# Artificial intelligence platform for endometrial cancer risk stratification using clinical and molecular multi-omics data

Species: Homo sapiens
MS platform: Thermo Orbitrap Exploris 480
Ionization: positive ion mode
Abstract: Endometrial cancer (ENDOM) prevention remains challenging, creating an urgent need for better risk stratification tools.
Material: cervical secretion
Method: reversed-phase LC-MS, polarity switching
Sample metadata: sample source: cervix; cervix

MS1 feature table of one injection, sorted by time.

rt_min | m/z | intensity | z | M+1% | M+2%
0.78 | 214.014 | 7.6e5 | - | - | -
0.78 | 220.137 | 7.4e5 | - | - | -
0.78 | 406.683 | 7.4e5 | - | - | -
0.78 | 430.696 | 7.3e5 | - | - | -
0.78 | 138.906 | 7.1e5 | - | - | -
0.78 | 432.694 | 6.7e5 | - | - | -
0.78 | 821.102 | 6.6e5 | - | - | -
0.78 | 122.081 | 6.6e5 | - | - | -
0.78 | 372.738 | 6.4e5 | - | - | -
0.78 | 227.022 | 6.4e5 | - | - | -
0.78 | 274.792 | 6.2e5 | - | - | -
0.78 | 865.083 | 6.1e5 | - | - | -
0.78 | 564.584 | 5.7e5 | - | - | -
0.78 | 314.780 | 5.4e5 | - | - | -
0.78 | 360.150 | 5.2e5 | - | - | -
0.78 | 74.024 | 4.9e5 | - | - | -
0.79 | 186.106 | 5.1e6 | - | - | -
0.79 | 355.070 | 4.3e6 | 1 | 31 | 16
0.79 | 184.073 | 3.4e6 | - | - | -
0.79 | 272.172 | 3.2e6 | - | - | -
0.79 | 203.114 | 2.1e6 | - | - | -
0.79 | 173.092 | 1.8e6 | - | - | -
0.79 | 909.221 | 1.5e6 | - | - | -
0.79 | 88.039 | 1.2e6 | - | - | -
0.79 | 867.237 | 1.1e6 | - | - | -
0.79 | 190.071 | 1.0e6 | - | - | -
0.79 | 225.043 | 9.0e5 | - | - | -
0.79 | 911.221 | 6.8e5 | - | - | -
0.79 | 504.629 | 6.7e5 | - | - | -
0.79 | 297.083 | 6.1e5 | - | - | -
0.79 | 390.709 | 6.1e5 | - | - | -
0.79 | 374.735 | 5.6e5 | - | - | -
0.80 | 241.155 | 5.1e6 | - | - | -
0.80 | 371.101 | 4.7e6 | 1 | 28 | 18
0.80 | 1013.316 | 4.1e6 | 1 | 39 | -
0.80 | 223.064 | 3.9e6 | - | - | -
0.80 | 215.016 | 2.7e6 | - | - | -
0.80 | 238.165 | 1.6e6 | - | - | -
0.80 | 81.070 | 1.5e6 | - | - | -
0.80 | 299.062 | 1.4e6 | 1 | 27 | -
0.80 | 192.032 | 1.3e6 | - | - | -
0.80 | 332.095 | 1.3e6 | - | - | -
0.80 | 146.027 | 1.2e6 | - | - | -
0.80 | 88.112 | 1.1e6 | - | - | -
0.80 | 76.039 | 8.4e5 | - | - | -
0.81 | 304.162 | 5.3e6 | - | - | -
0.81 | 228.098 | 2.4e6 | - | - | -
0.81 | 206.040 | 1.7e6 | - | - | -
0.81 | 233.113 | 1.5e6 | - | - | -
0.81 | 338.182 | 1.3e6 | - | - | -
0.81 | 349.111 | 1.2e6 | - | - | -
0.81 | 119.019 | 1.1e6 | - | - | -
0.81 | 85.048 | 8.9e5 | - | - | -
0.81 | 260.147 | 8.5e5 | - | - | -
0.81 | 261.083 | 6.8e5 | - | - | -
0.82 | 247.129 | 4.9e6 | - | - | -
0.82 | 373.419 | 2.6e6 | - | - | -
0.82 | 184.058 | 2.3e6 | - | - | -
0.82 | 373.669 | 1.3e6 | - | - | -
0.82 | 166.047 | 7.9e5 | - | - | -
0.82 | 761.231 | 7.5e5 | - | - | -
0.83 | 260.197 | 5.4e6 | - | - | -
0.83 | 288.203 | 5.2e6 | - | - | -
0.83 | 239.101 | 4.1e6 | - | - | -
0.83 | 267.059 | 3.6e6 | - | - | -
0.83 | 159.050 | 3.3e6 | - | - | -
0.83 | 171.149 | 2.1e6 | - | - | -
0.83 | 87.526 | 1.9e6 | - | - | -
0.83 | 231.098 | 1.9e6 | - | - | -
0.83 | 194.022 | 1.8e6 | - | - | -
0.83 | 313.030 | 1.8e6 | - | - | -
0.83 | 269.161 | 1.8e6 | - | - | -
0.83 | 355.695 | 1.7e6 | - | - | -
0.83 | 465.245 | 1.7e6 | - | - | -
0.83 | 379.121 | 1.7e6 | - | - | -
0.83 | 384.206 | 1.5e6 | - | - | -
0.83 | 703.226 | 1.4e6 | - | - | -
0.83 | 322.188 | 1.3e6 | - | - | -
0.83 | 447.199 | 1.3e6 | - | - | -
0.83 | 324.916 | 1.3e6 | - | - | -
0.83 | 557.148 | 1.2e6 | - | - | -
0.83 | 361.172 | 1.1e6 | - | - | -
0.83 | 244.166 | 1.1e6 | - | - | -
0.83 | 286.151 | 1.1e6 | - | - | -
0.83 | 389.239 | 1.0e6 | - | - | -
0.83 | 193.038 | 9.7e5 | - | - | -
0.83 | 586.032 | 9.3e5 | - | - | -
0.83 | 842.259 | 9.3e5 | - | - | -
0.83 | 212.053 | 6.8e5 | - | - | -
0.83 | 245.113 | 6.4e5 | - | - | -
0.84 | 130.086 | 5.5e6 | - | - | -
0.84 | 541.174 | 4.7e6 | - | - | -
0.84 | 297.056 | 4.6e6 | - | - | -
0.84 | 84.081 | 4.6e6 | - | - | -
0.84 | 187.108 | 4.0e6 | - | - | -
0.84 | 91.054 | 3.9e6 | - | - | -
0.84 | 226.045 | 3.9e6 | - | - | -
0.84 | 147.113 | 3.8e6 | - | - | -
0.84 | 635.141 | 3.6e6 | 1 | 31 | -
0.84 | 248.150 | 3.4e6 | - | - | -
0.84 | 175.108 | 3.3e6 | - | - | -
0.84 | 227.103 | 3.1e6 | - | - | -
0.84 | 246.145 | 3.0e6 | - | - | -
0.84 | 95.049 | 2.8e6 | - | - | -
0.84 | 291.048 | 2.8e6 | - | - | -
0.84 | 261.145 | 2.7e6 | - | - | -
0.84 | 118.123 | 2.5e6 | - | - | -
0.84 | 175.028 | 2.5e6 | - | - | -
0.84 | 229.118 | 2.4e6 | - | - | -
0.84 | 124.039 | 2.3e6 | - | - | -
0.84 | 306.081 | 2.3e6 | - | - | -
0.84 | 166.072 | 2.2e6 | - | - | -
0.84 | 322.055 | 2.2e6 | - | - | -
0.84 | 294.181 | 2.2e6 | - | - | -
0.84 | 230.186 | 2.2e6 | - | - | -
0.84 | 657.123 | 2.1e6 | - | - | -
0.84 | 203.103 | 2.1e6 | - | - | -
0.84 | 177.061 | 2.0e6 | - | - | -
0.84 | 952.983 | 1.9e6 | - | - | -
0.84 | 173.078 | 1.9e6 | - | - | -
0.84 | 154.084 | 1.9e6 | - | - | -
0.84 | 213.123 | 1.9e6 | - | - | -
0.84 | 241.080 | 1.9e6 | - | - | -
0.84 | 226.119 | 1.9e6 | - | - | -
0.84 | 370.052 | 1.8e6 | - | - | -
0.84 | 284.100 | 1.6e6 | - | - | -
0.84 | 262.129 | 1.6e6 | - | - | -
0.84 | 347.192 | 1.6e6 | - | - | -
0.84 | 375.224 | 1.5e6 | - | - | -
0.84 | 484.116 | 1.5e6 | - | - | -
0.84 | 247.141 | 1.5e6 | - | - | -
0.84 | 262.165 | 1.5e6 | - | - | -
0.84 | 686.098 | 1.5e6 | - | - | -
0.84 | 228.134 | 1.4e6 | - | - | -
0.84 | 211.105 | 1.3e6 | - | - | -
0.84 | 564.050 | 1.3e6 | - | - | -
0.84 | 437.127 | 1.2e6 | - | - | -
0.84 | 121.065 | 1.1e6 | - | - | -
0.84 | 300.121 | 1.1e6 | - | - | -
0.84 | 96.531 | 1.1e6 | - | - | -
0.84 | 282.192 | 1.1e6 | - | - | -
0.84 | 129.102 | 1.0e6 | - | - | -
0.84 | 201.123 | 1.0e6 | - | - | -
0.84 | 150.977 | 9.9e5 | - | - | -
0.84 | 191.049 | 9.7e5 | - | - | -
0.84 | 261.095 | 9.2e5 | - | - | -
0.84 | 679.104 | 9.2e5 | - | - | -
0.84 | 143.118 | 8.5e5 | - | - | -
0.84 | 824.389 | 8.2e5 | - | - | -
0.84 | 97.029 | 7.9e5 | - | - | -
0.84 | 225.085 | 7.1e5 | - | - | -
0.84 | 120.081 | 7.1e5 | - | - | -
0.84 | 244.130 | 6.7e5 | - | - | -
0.84 | 79.021 | 6.6e5 | - | - | -
0.84 | 173.128 | 6.3e5 | - | - | -
0.84 | 199.108 | 5.7e5 | - | - | -
0.84 | 276.156 | 5.6e5 | - | - | -
0.84 | 325.113 | 5.2e5 | - | - | -
0.85 | 217.155 | 4.7e6 | - | - | -
0.85 | 80.050 | 2.5e6 | - | - | -
0.85 | 282.143 | 2.4e6 | - | - | -
0.85 | 123.055 | 1.6e6 | - | - | -
0.85 | 310.176 | 1.2e6 | - | - | -
0.85 | 247.111 | 1.1e6 | - | - | -
0.85 | 230.158 | 9.7e5 | - | - | -
0.85 | 249.127 | 9.3e5 | - | - | -
0.85 | 361.208 | 6.0e5 | - | - | -
0.85 | 298.116 | 5.9e5 | - | - | -
0.86 | 260.161 | 4.1e6 | 1 | 22 | -
0.86 | 162.998 | 3.2e6 | - | - | -
0.86 | 242.150 | 3.1e6 | - | - | -
0.86 | 281.150 | 2.5e6 | - | - | -
0.86 | 243.134 | 2.4e6 | - | - | -
0.86 | 241.116 | 1.9e6 | - | - | -
0.86 | 217.056 | 1.8e6 | - | - | -
0.86 | 901.827 | 1.4e6 | - | - | -
0.86 | 296.515 | 1.4e6 | - | - | -
0.86 | 233.034 | 1.0e6 | - | - | -
0.86 | 331.976 | 5.9e5 | - | - | -
0.86 | 231.170 | 5.6e5 | - | - | -
0.87 | 233.150 | 5.5e6 | 1 | 9 | -
0.87 | 200.954 | 1.7e6 | - | - | -
0.87 | 242.939 | 1.5e6 | - | - | -
0.87 | 200.040 | 1.1e6 | - | - | -
0.87 | 156.981 | 7.1e5 | - | - | -
0.87 | 158.154 | 6.6e5 | - | - | -
0.87 | 247.103 | 6.2e5 | - | - | -
0.87 | 244.936 | 5.9e5 | - | - | -
0.87 | 142.948 | 5.7e5 | - | - | -
0.87 | 585.117 | 5.5e5 | - | - | -
0.89 | 203.139 | 4.3e6 | 1 | 12 | -
0.89 | 255.132 | 1.2e6 | - | - | -
0.89 | 225.121 | 1.2e6 | - | - | -
0.89 | 207.998 | 4.9e5 | - | - | -
0.90 | 98.919 | 7.8e5 | - | - | -
0.90 | 192.033 | 6.6e5 | - | - | -
0.90 | 190.071 | 6.1e5 | - | - | -
0.90 | 254.824 | 5.3e5 | - | - | -
0.91 | 112.896 | 2.2e6 | - | - | -
0.91 | 124.024 | 1.3e6 | - | - | -
